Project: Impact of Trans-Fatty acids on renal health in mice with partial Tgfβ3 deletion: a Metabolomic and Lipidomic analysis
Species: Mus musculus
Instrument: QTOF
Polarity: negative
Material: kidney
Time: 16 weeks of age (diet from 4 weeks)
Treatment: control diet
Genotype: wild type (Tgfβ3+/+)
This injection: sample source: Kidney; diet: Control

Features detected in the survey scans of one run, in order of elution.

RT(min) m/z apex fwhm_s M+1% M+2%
33.70 194.899 1.5e3 25 - -
33.70 239.908 1.3e3 10 - -
33.70 152.960 1.2e3 42 - -
33.70 335.863 1.2e3 21 - -
33.70 267.935 1.1e3 21 - -
33.71 455.801 2.0e3 45 - -
33.71 459.004 1.9e3 21 - -
33.71 188.933 1.4e3 44 - -
33.71 588.957 1.4e3 17 - -
33.71 100.969 1.1e3 26 - -
33.73 123.005 3.8e3 45 - -
33.73 105.014 2.6e3 51 - -
33.73 688.950 2.1e3 17 - -
33.73 74.954 1.2e3 33 - -
33.73 115.991 9.9e2 28 - -
33.75 202.929 2.5e3 27 - -
33.75 366.906 2.1e3 56 - -
33.75 538.959 1.2e3 13 - -
33.75 134.914 1.2e3 31 - -
33.75 438.966 1.2e3 17 - -
33.75 182.982 1.2e3 17 - -
33.75 250.985 9.7e2 21 - -
33.76 118.943 2.3e3 71 - -
33.76 224.908 2.0e3 36 - -
33.76 638.953 1.8e3 12 - -
33.76 488.962 1.2e3 18 - -
33.76 222.968 1.0e3 13 - -
33.76 148.962 1.0e3 17 - -
33.78 183.008 2.4e3 218 - -
33.78 350.860 1.9e3 41 - -
33.78 162.951 1.7e3 24 - -
33.78 221.025 1.7e3 68 - -
33.78 262.911 1.3e3 132 - -
33.78 216.873 1.3e3 73 - -
33.78 323.904 1.2e3 52 - -
33.80 130.889 4.0e3 61 - -
33.80 738.946 2.0e3 21 - -
33.80 297.903 1.7e3 81 - -
33.81 200.998 2.8e3 113 - -
33.81 208.915 1.5e3 53 - -
33.81 388.970 1.5e3 17 - -
33.81 132.941 1.4e3 53 - -
33.81 233.949 1.3e3 64 - -
33.81 260.864 9.8e2 31 - -
33.81 64.999 9.8e2 45 - -
33.83 186.879 1.4e3 21 - -
33.83 424.785 1.2e3 82 - -
33.83 570.717 1.0e3 59 - -
33.83 291.887 9.8e2 4 - -
33.85 119.010 1.8e3 42 - -
33.85 137.987 1.8e3 16 - -
33.85 162.933 1.7e3 48 - -
33.85 788.943 1.6e3 36 - -
33.85 234.914 1.1e3 27 - -
33.85 379.786 9.9e2 35 - -
33.85 219.871 9.9e2 21 - -
33.86 264.903 1.1e3 23 - -
33.88 469.782 1.9e3 50 - -
33.88 146.883 1.5e3 39 - -
33.88 178.956 1.1e3 36 - -
33.88 660.710 1.1e3 49 - -
33.90 498.788 1.7e3 50 - -
33.90 151.890 1.6e3 89 - -
33.90 278.853 1.4e3 77 - -
33.90 213.018 9.9e2 164 - -
33.90 283.009 9.8e2 17 - -
33.91 426.891 1.8e3 132 - -
33.91 177.975 1.4e3 36 - -
33.91 615.714 1.3e3 44 - -
33.95 395.781 1.3e3 68 - -
33.96 266.969 1.2e3 29 - -
33.96 220.937 1.2e3 40 - -
33.98 228.000 1.9e3 117 - -
33.98 131.897 1.6e3 47 - -
34.00 155.989 2.7e3 26 - -
34.00 336.860 2.3e3 14 - -
34.01 221.968 2.5e3 86 - -
34.01 541.713 1.4e3 63 - -
34.03 195.026 1.1e3 36 - -
34.03 190.874 1.1e3 81 - -
34.05 225.001 1.6e3 40 - -
34.06 148.965 1.2e3 49 - -
34.08 152.995 1.7e3 14 - -
34.08 179.911 1.1e3 68 - -
34.11 282.971 1.1e3 86 - -
34.11 382.989 9.8e2 174 - -
34.13 311.963 1.7e3 148 - -
34.16 255.943 1.1e3 24 - -
34.16 222.970 1.0e3 48 - -
34.18 253.922 2.4e3 36 - -
34.18 234.914 1.0e3 30 - -
34.18 500.912 9.8e2 98 - -
34.20 292.984 1.5e3 42 - -
34.20 66.995 1.3e3 40 - -
34.25 248.583 1.2e3 52 - -
34.25 209.006 1.1e3 53 - -
34.28 431.005 1.9e3 116 - -
34.28 336.989 9.8e2 143 - -
34.30 336.862 2.0e3 12 - -
34.31 152.995 1.6e3 42 - -
